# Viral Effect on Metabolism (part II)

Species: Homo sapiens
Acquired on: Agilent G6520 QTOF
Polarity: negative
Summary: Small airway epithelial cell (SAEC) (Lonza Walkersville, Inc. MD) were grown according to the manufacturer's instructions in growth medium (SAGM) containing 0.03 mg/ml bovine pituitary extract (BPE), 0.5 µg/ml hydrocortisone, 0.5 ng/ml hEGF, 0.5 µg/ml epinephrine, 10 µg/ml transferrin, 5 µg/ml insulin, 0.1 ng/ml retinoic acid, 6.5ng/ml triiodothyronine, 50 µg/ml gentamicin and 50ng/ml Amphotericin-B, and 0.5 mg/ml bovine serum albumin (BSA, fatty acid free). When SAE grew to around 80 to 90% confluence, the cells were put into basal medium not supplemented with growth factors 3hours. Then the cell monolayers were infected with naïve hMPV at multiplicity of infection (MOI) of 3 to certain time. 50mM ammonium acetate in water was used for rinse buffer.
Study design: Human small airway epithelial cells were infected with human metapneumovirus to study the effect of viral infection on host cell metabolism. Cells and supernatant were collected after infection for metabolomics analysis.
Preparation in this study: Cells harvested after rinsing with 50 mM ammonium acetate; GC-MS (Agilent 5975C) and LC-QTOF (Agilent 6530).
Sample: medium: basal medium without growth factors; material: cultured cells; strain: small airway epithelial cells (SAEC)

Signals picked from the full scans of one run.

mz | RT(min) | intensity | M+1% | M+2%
171.138 | 29.55 | 2.6e3 | - | -
311.168 | 29.55 | 2.4e3 | - | -
325.184 | 29.55 | 2.3e3 | 22 | -
261.057 | 29.55 | 1.9e3 | - | -
269.246 | 29.55 | 1.8e3 | - | -
967.261 | 29.55 | 1.7e3 | - | -
293.176 | 29.55 | 1.6e3 | - | -
882.997 | 29.55 | 1.5e3 | - | -
297.151 | 29.55 | 1.4e3 | - | -
691.972 | 29.55 | 1.3e3 | - | -
339.199 | 29.55 | 1.3e3 | - | -
418.247 | 29.55 | 1.3e3 | - | -
940.001 | 29.57 | 2.5e3 | 25 | -
130.993 | 29.57 | 2.0e3 | - | -
248.049 | 29.57 | 1.5e3 | - | -
271.029 | 29.58 | 2.0e3 | - | -
248.053 | 29.58 | 1.4e3 | - | -
263.100 | 29.58 | 1.2e3 | - | -
463.284 | 29.58 | 1.0e3 | - | -
237.090 | 29.60 | 1.4e3 | - | -
250.037 | 29.62 | 1.1e3 | - | -
391.235 | 29.62 | 1.1e3 | - | -
276.049 | 29.63 | 1.0e3 | - | -
316.063 | 29.63 | 1.0e3 | - | -
347.010 | 29.65 | 1.0e3 | - | -
199.170 | 29.67 | 1.2e3 | - | -
609.354 | 29.67 | 1.2e3 | - | -
463.288 | 29.67 | 1.1e3 | - | -
366.053 | 29.68 | 1.0e3 | - | -
448.263 | 29.70 | 1.6e3 | - | -
480.968 | 29.70 | 1.3e3 | - | -
380.975 | 29.72 | 2.3e3 | - | -
215.036 | 29.73 | 1.7e3 | - | -
352.040 | 29.73 | 1.3e3 | - | -
263.040 | 29.75 | 2.2e3 | - | -
461.290 | 29.75 | 1.6e3 | - | -
310.899 | 29.78 | 1.1e3 | - | -
230.989 | 29.80 | 3.2e3 | - | -
475.300 | 29.80 | 1.1e3 | - | -
261.126 | 29.80 | 1.0e3 | - | -
194.058 | 29.80 | 1.0e3 | - | -
255.026 | 29.82 | 2.1e3 | - | -
276.051 | 29.82 | 1.2e3 | - | -
194.985 | 29.82 | 1.1e3 | - | -
183.007 | 29.83 | 1.2e3 | - | -
234.050 | 29.85 | 1.1e3 | - | -
143.108 | 29.87 | 2.3e3 | - | -
250.030 | 29.87 | 1.1e3 | - | -
261.056 | 29.88 | 1.7e3 | - | -
881.025 | 29.88 | 1.4e3 | - | -
352.038 | 29.88 | 1.3e3 | - | -
448.268 | 29.88 | 1.3e3 | - | -
474.286 | 29.88 | 1.0e3 | - | -
327.015 | 29.90 | 2.4e3 | - | -
494.969 | 29.90 | 1.5e3 | - | -
390.247 | 29.90 | 1.4e3 | - | -
263.105 | 29.90 | 1.1e3 | - | -
286.062 | 29.95 | 1.5e3 | - | -
318.164 | 29.95 | 1.5e3 | - | -
181.003 | 29.97 | 2.5e3 | - | -
286.117 | 29.97 | 2.2e3 | - | -
61.996 | 29.97 | 1.9e3 | - | -
351.109 | 29.97 | 1.9e3 | - | -
215.047 | 29.97 | 1.5e3 | - | -
459.326 | 29.97 | 1.3e3 | - | -
276.059 | 29.97 | 1.2e3 | - | -
195.050 | 29.97 | 1.1e3 | - | -
227.213 | 29.98 | 2.6e3 | - | -
208.946 | 29.98 | 2.4e3 | - | -
286.927 | 29.98 | 2.1e3 | - | -
339.048 | 30.00 | 2.8e3 | 26 | -
157.134 | 30.00 | 2.3e3 | - | -
291.113 | 30.00 | 1.8e3 | - | -
313.003 | 30.00 | 1.8e3 | - | -
211.077 | 30.00 | 1.8e3 | - | -
192.082 | 30.00 | 1.5e3 | - | -
262.089 | 30.00 | 1.3e3 | - | -
275.233 | 30.00 | 1.2e3 | - | -
241.231 | 30.00 | 1.2e3 | - | -
225.092 | 30.02 | 2.2e3 | - | -
205.066 | 30.02 | 1.8e3 | - | -
1177.240 | 30.07 | 2.7e3 | 29 | -
957.970 | 30.07 | 2.2e3 | - | -
132.997 | 30.07 | 1.9e3 | - | -
269.247 | 30.07 | 1.8e3 | - | -
258.921 | 30.07 | 1.7e3 | - | -
263.102 | 30.07 | 1.4e3 | - | -
191.021 | 30.07 | 1.2e3 | - | -
297.151 | 30.07 | 1.1e3 | - | -
336.326 | 30.07 | 1.0e3 | - | -
199.170 | 30.08 | 1.7e3 | - | -
156.949 | 30.08 | 1.5e3 | - | -
459.304 | 30.08 | 1.1e3 | - | -
609.357 | 30.10 | 1.0e3 | - | -
407.278 | 30.12 | 2.0e3 | 44 | -
402.993 | 30.12 | 1.1e3 | - | -
351.094 | 30.13 | 2.1e3 | - | -
447.272 | 30.13 | 1.9e3 | - | -
473.285 | 30.13 | 1.3e3 | - | -
286.045 | 30.13 | 1.2e3 | - | -
418.251 | 30.13 | 1.1e3 | - | -
307.008 | 30.15 | 2.3e3 | - | -
271.025 | 30.15 | 2.0e3 | - | -
365.260 | 30.15 | 1.5e3 | - | -
345.089 | 30.17 | 1.7e3 | - | -
192.070 | 30.17 | 1.5e3 | - | -
237.092 | 30.17 | 1.2e3 | - | -
254.023 | 30.17 | 1.1e3 | - | -
383.119 | 30.17 | 1.0e3 | - | -
261.125 | 30.17 | 1.0e3 | - | -
255.027 | 30.18 | 2.0e3 | - | -
432.264 | 30.18 | 1.6e3 | - | -
416.267 | 30.20 | 2.1e3 | - | -
194.938 | 30.20 | 2.0e3 | - | -
494.965 | 30.20 | 1.6e3 | - | -
434.291 | 30.20 | 1.2e3 | - | -
194.984 | 30.20 | 1.2e3 | - | -
195.039 | 30.20 | 1.0e3 | - | -
444.972 | 30.22 | 1.9e3 | - | -
250.031 | 30.22 | 1.2e3 | - | -
435.272 | 30.22 | 1.1e3 | - | -
352.856 | 30.22 | 1.0e3 | - | -
345.085 | 30.23 | 1.7e3 | - | -
262.074 | 30.23 | 1.5e3 | - | -
183.006 | 30.23 | 1.4e3 | - | -
230.989 | 30.25 | 3.1e3 | - | -
341.028 | 30.25 | 1.7e3 | - | -
334.140 | 30.25 | 1.0e3 | - | -
215.036 | 30.27 | 2.0e3 | - | -
365.109 | 30.30 | 1.9e3 | - | -
391.238 | 30.32 | 1.0e3 | - | -
262.074 | 30.33 | 1.6e3 | - | -
263.099 | 30.33 | 1.2e3 | - | -
418.249 | 30.33 | 1.0e3 | - | -
132.997 | 30.35 | 1.7e3 | - | -
336.898 | 30.35 | 1.2e3 | - | -
287.102 | 30.35 | 1.1e3 | - | -
459.308 | 30.37 | 1.2e3 | - | -
327.016 | 30.38 | 2.4e3 | 22 | -
248.049 | 30.40 | 1.8e3 | - | -
194.056 | 30.40 | 1.0e3 | - | -
316.064 | 30.42 | 1.0e3 | - | -
263.041 | 30.43 | 2.3e3 | - | -
448.266 | 30.43 | 1.5e3 | - | -
867.001 | 30.43 | 1.3e3 | - | -
449.282 | 30.43 | 1.1e3 | - | -
261.057 | 30.45 | 2.0e3 | - | -
311.169 | 30.45 | 1.7e3 | - | -
279.232 | 30.45 | 1.5e3 | - | -
969.003 | 30.45 | 1.5e3 | - | -
275.219 | 30.45 | 1.4e3 | - | -
419.238 | 30.45 | 1.4e3 | - | -
125.007 | 30.45 | 1.2e3 | - | -
706.994 | 30.45 | 1.2e3 | - | -
263.100 | 30.45 | 1.2e3 | - | -
255.378 | 30.45 | 1.1e3 | - | -
293.177 | 30.45 | 1.1e3 | - | -
267.233 | 30.45 | 1.1e3 | - | -
430.974 | 30.47 | 1.8e3 | - | -
237.090 | 30.47 | 1.2e3 | - | -
287.103 | 30.48 | 1.2e3 | - | -
276.050 | 30.48 | 1.2e3 | - | -
351.093 | 30.50 | 2.1e3 | - | -
210.928 | 30.50 | 1.8e3 | - | -
352.089 | 30.52 | 1.0e3 | - | -
174.958 | 30.53 | 1.6e3 | - | -
340.036 | 30.53 | 1.1e3 | - | -
345.088 | 30.55 | 1.9e3 | - | -
304.169 | 30.57 | 1.0e3 | - | -
248.050 | 30.58 | 1.5e3 | - | -
195.036 | 30.58 | 1.3e3 | - | -
609.351 | 30.58 | 1.0e3 | - | -
156.947 | 30.60 | 1.6e3 | - | -
271.028 | 30.62 | 1.9e3 | - | -
390.252 | 30.62 | 1.4e3 | - | -
461.289 | 30.62 | 1.3e3 | - | -
414.252 | 30.67 | 1.5e3 | - | -
277.055 | 30.67 | 1.0e3 | - | -
448.263 | 30.68 | 1.4e3 | - | -
254.139 | 30.68 | 1.0e3 | - | -
291.101 | 30.70 | 1.6e3 | - | -
475.296 | 30.72 | 1.0e3 | - | -
156.952 | 30.73 | 1.4e3 | - | -
119.136 | 30.73 | 1.2e3 | - | -
191.020 | 30.78 | 1.1e3 | - | -
480.969 | 30.80 | 1.6e3 | - | -
397.138 | 30.82 | 1.0e3 | - | -
341.029 | 30.83 | 1.8e3 | - | -
794.949 | 30.85 | 1.1e3 | - | -
244.984 | 30.87 | 1.2e3 | - | -
334.143 | 30.87 | 1.2e3 | - | -
271.024 | 30.88 | 1.8e3 | - | -
288.910 | 30.88 | 1.1e3 | - | -
473.286 | 30.90 | 1.1e3 | - | -
174.957 | 30.93 | 1.8e3 | - | -
344.989 | 30.97 | 1.7e3 | - | -
194.987 | 30.97 | 1.3e3 | - | -
276.047 | 30.98 | 1.2e3 | - | -
307.011 | 31.00 | 2.3e3 | - | -
262.075 | 31.02 | 1.5e3 | - | -
210.927 | 31.02 | 1.3e3 | - | -
318.150 | 31.02 | 1.2e3 | - | -
235.045 | 31.02 | 1.1e3 | - | -
449.288 | 31.02 | 1.0e3 | - | -
447.273 | 31.07 | 1.6e3 | - | -
225.080 | 31.08 | 2.2e3 | - | -
276.050 | 31.08 | 1.1e3 | - | -
292.891 | 31.10 | 1.7e3 | - | -
334.146 | 31.10 | 1.1e3 | - | -
263.043 | 31.15 | 2.2e3 | - | -
383.118 | 31.15 | 1.2e3 | - | -
237.090 | 31.15 | 1.1e3 | - | -
365.264 | 31.17 | 1.2e3 | - | -
352.037 | 31.22 | 1.5e3 | - | -
263.103 | 31.22 | 1.2e3 | - | -
417.261 | 31.22 | 1.0e3 | - | -
344.990 | 31.23 | 1.4e3 | - | -
580.962 | 31.23 | 1.2e3 | - | -
194.056 | 31.23 | 1.1e3 | - | -
156.950 | 31.27 | 1.5e3 | - | -
234.049 | 31.28 | 1.5e3 | - | -
237.091 | 31.28 | 1.1e3 | - | -
119.136 | 31.30 | 1.2e3 | - | -
365.256 | 31.32 | 1.1e3 | - | -
125.008 | 31.32 | 1.1e3 | - | -
196.995 | 31.33 | 1.5e3 | - | -
263.097 | 31.35 | 1.1e3 | - | -
195.037 | 31.37 | 1.2e3 | - | -
225.078 | 31.40 | 2.0e3 | - | -
344.991 | 31.42 | 1.6e3 | - | -
291.100 | 31.42 | 1.5e3 | - | -
318.148 | 31.42 | 1.4e3 | - | -
276.051 | 31.42 | 1.1e3 | - | -
263.042 | 31.43 | 2.6e3 | - | -
116.999 | 31.43 | 1.2e3 | - | -
271.021 | 31.45 | 1.6e3 | - | -
248.054 | 31.45 | 1.5e3 | - | -
210.926 | 31.45 | 1.4e3 | - | -
263.104 | 31.45 | 1.1e3 | - | -
262.074 | 31.47 | 1.4e3 | - | -
434.292 | 31.47 | 1.1e3 | - | -
459.310 | 31.50 | 1.1e3 | - | -
311.165 | 31.52 | 1.2e3 | - | -
287.101 | 31.53 | 1.2e3 | - | -
366.052 | 31.55 | 1.2e3 | - | -
326.021 | 31.55 | 1.2e3 | - | -
254.023 | 31.55 | 1.1e3 | - | -
230.989 | 31.57 | 3.2e3 | - | -
609.353 | 31.57 | 1.0e3 | - | -
271.025 | 31.58 | 1.7e3 | - | -
286.912 | 31.60 | 2.1e3 | - | -
341.027 | 31.60 | 1.5e3 | - | -
132.997 | 31.62 | 1.5e3 | - | -
196.996 | 31.63 | 1.4e3 | - | -
365.256 | 31.63 | 1.2e3 | - | -
191.021 | 31.65 | 1.1e3 | - | -
204.913 | 31.65 | 1.0e3 | - | -
234.047 | 31.68 | 1.2e3 | - | -
119.135 | 31.68 | 1.2e3 | - | -
475.298 | 31.68 | 1.0e3 | - | -
211.064 | 31.70 | 1.9e3 | - | -
258.923 | 31.70 | 1.4e3 | - | -
432.266 | 31.70 | 1.3e3 | - | -
263.103 | 31.70 | 1.3e3 | - | -
276.049 | 31.70 | 1.1e3 | - | -
448.262 | 31.73 | 1.3e3 | - | -
262.075 | 31.75 | 1.4e3 | - | -
248.050 | 31.78 | 1.6e3 | - | -
271.022 | 31.80 | 1.9e3 | - | -
194.054 | 31.80 | 1.1e3 | - | -
196.998 | 31.80 | 1.1e3 | - | -
383.117 | 31.82 | 1.1e3 | - | -
156.948 | 31.83 | 1.2e3 | - | -
325.185 | 31.87 | 1.1e3 | - | -
196.996 | 31.90 | 1.4e3 | - | -
402.997 | 31.90 | 1.0e3 | - | -
311.167 | 31.92 | 1.0e3 | - | -
210.923 | 31.93 | 1.3e3 | - | -
194.987 | 31.93 | 1.1e3 | - | -
459.311 | 31.95 | 1.0e3 | - | -
250.035 | 31.97 | 1.1e3 | - | -
432.263 | 31.98 | 1.7e3 | - | -
263.099 | 31.98 | 1.0e3 | - | -
210.927 | 32.00 | 1.5e3 | - | -
326.020 | 32.00 | 1.1e3 | - | -
276.053 | 32.02 | 1.1e3 | - | -
269.247 | 32.03 | 1.4e3 | - | -
984.994 | 32.03 | 1.1e3 | - | -
339.198 | 32.03 | 1.1e3 | - | -
344.991 | 32.07 | 1.3e3 | - | -
174.959 | 32.08 | 1.6e3 | - | -
183.007 | 32.10 | 1.4e3 | - | -
196.995 | 32.13 | 1.4e3 | - | -
447.270 | 32.15 | 1.4e3 | - | -
269.043 | 32.17 | 1.3e3 | - | -
461.288 | 32.18 | 1.0e3 | - | -
220.067 | 32.20 | 1.3e3 | - | -
344.994 | 32.22 | 1.1e3 | - | -
780.028 | 32.23 | 1.2e3 | - | -
194.986 | 32.23 | 1.2e3 | - | -
255.027 | 32.27 | 2.1e3 | - | -
186.974 | 32.27 | 1.5e3 | - | -
156.951 | 32.28 | 1.3e3 | - | -
263.040 | 32.30 | 2.7e3 | - | -
307.011 | 32.30 | 2.1e3 | - | -
248.051 | 32.30 | 1.8e3 | - | -
237.092 | 32.30 | 1.3e3 | - | -
257.237 | 32.32 | 1.0e3 | - | -
286.046 | 32.33 | 1.2e3 | - | -
174.955 | 32.35 | 1.7e3 | - | -
145.032 | 32.35 | 1.0e3 | - | -
262.073 | 32.37 | 1.5e3 | - | -
407.275 | 32.42 | 1.4e3 | - | -
176.983 | 32.42 | 1.0e3 | - | -
706.992 | 32.43 | 1.0e3 | - | -
250.033 | 32.45 | 1.1e3 | - | -
307.014 | 32.47 | 1.8e3 | - | -
255.025 | 32.48 | 1.8e3 | - | -
365.264 | 32.48 | 1.0e3 | 37 | -
116.999 | 32.53 | 1.3e3 | - | -
397.135 | 32.53 | 1.1e3 | - | -
334.143 | 32.58 | 1.3e3 | - | -
174.057 | 32.60 | 1.9e3 | - | -
135.971 | 32.60 | 1.3e3 | - | -
244.986 | 32.60 | 1.0e3 | - | -
365.261 | 32.62 | 1.4e3 | - | -
112.986 | 32.63 | 1.1e3 | - | -
248.052 | 32.68 | 1.7e3 | - | -
365.109 | 32.75 | 1.8e3 | - | -
307.015 | 32.78 | 1.8e3 | - | -
183.007 | 32.78 | 1.5e3 | - | -
125.008 | 32.78 | 1.4e3 | - | -
265.025 | 32.78 | 1.2e3 | - | -
188.941 | 32.78 | 1.1e3 | - | -
423.094 | 32.78 | 1.0e3 | - | -
347.011 | 32.80 | 1.2e3 | - | -
263.099 | 32.80 | 1.0e3 | - | -
197.001 | 32.83 | 1.0e3 | - | -
174.957 | 32.85 | 2.0e3 | - | -
318.148 | 32.85 | 1.2e3 | - | -
156.948 | 32.87 | 1.2e3 | - | -
230.990 | 32.88 | 3.0e3 | - | -
234.048 | 32.88 | 1.5e3 | - | -
210.924 | 32.88 | 1.5e3 | - | -
265.028 | 32.88 | 1.1e3 | - | -
212.074 | 32.88 | 1.1e3 | - | -
263.101 | 32.90 | 1.2e3 | - | -
116.999 | 32.90 | 1.2e3 | - | -
291.101 | 32.92 | 1.5e3 | - | -
269.041 | 32.93 | 1.1e3 | - | -
269.044 | 33.00 | 1.2e3 | - | -
344.992 | 33.02 | 1.4e3 | - | -
234.049 | 33.02 | 1.4e3 | - | -
316.063 | 33.07 | 1.2e3 | - | -
196.999 | 33.07 | 1.1e3 | - | -
287.101 | 33.07 | 1.1e3 | - | -
156.949 | 33.08 | 1.3e3 | - | -
210.923 | 33.13 | 1.2e3 | - | -
176.984 | 33.13 | 1.2e3 | - | -
119.136 | 33.15 | 1.2e3 | - | -
448.265 | 33.15 | 1.2e3 | - | -
271.022 | 33.17 | 1.7e3 | - | -
352.037 | 33.17 | 1.5e3 | - | -
194.055 | 33.20 | 1.5e3 | - | -
263.042 | 33.22 | 2.7e3 | - | -
262.074 | 33.22 | 1.5e3 | - | -
237.091 | 33.23 | 1.4e3 | - | -
365.263 | 33.25 | 1.6e3 | - | -
344.998 | 33.25 | 1.1e3 | - | -
286.048 | 33.25 | 1.0e3 | - | -
276.048 | 33.27 | 1.5e3 | - | -
196.994 | 33.28 | 1.5e3 | - | -
265.025 | 33.38 | 1.1e3 | - | -
248.051 | 33.42 | 1.8e3 | - | -
196.997 | 33.42 | 1.2e3 | - | -
263.101 | 33.42 | 1.1e3 | - | -
269.046 | 33.42 | 1.1e3 | - | -
341.028 | 33.43 | 1.6e3 | - | -
347.012 | 33.45 | 1.1e3 | - | -
334.143 | 33.47 | 1.2e3 | - | -
257.046 | 33.47 | 1.1e3 | - | -
210.927 | 33.50 | 1.2e3 | - | -
194.988 | 33.50 | 1.0e3 | - | -
174.957 | 33.52 | 1.6e3 | - | -
383.117 | 33.52 | 1.0e3 | - | -
156.948 | 33.53 | 1.2e3 | - | -
255.029 | 33.55 | 1.9e3 | - | -
327.016 | 33.57 | 2.0e3 | - | -
365.264 | 33.57 | 1.4e3 | - | -
388.815 | 33.57 | 1.2e3 | - | -
326.020 | 33.60 | 1.1e3 | - | -
327.013 | 33.65 | 2.0e3 | - | -
287.101 | 33.65 | 1.1e3 | - | -
293.176 | 33.65 | 1.0e3 | - | -
234.923 | 33.67 | 1.0e3 | - | -
271.020 | 33.68 | 1.5e3 | - | -
448.263 | 33.68 | 1.2e3 | - | -
286.046 | 33.72 | 1.2e3 | - | -
210.924 | 33.75 | 1.3e3 | - | -
351.091 | 33.78 | 1.9e3 | 33 | -
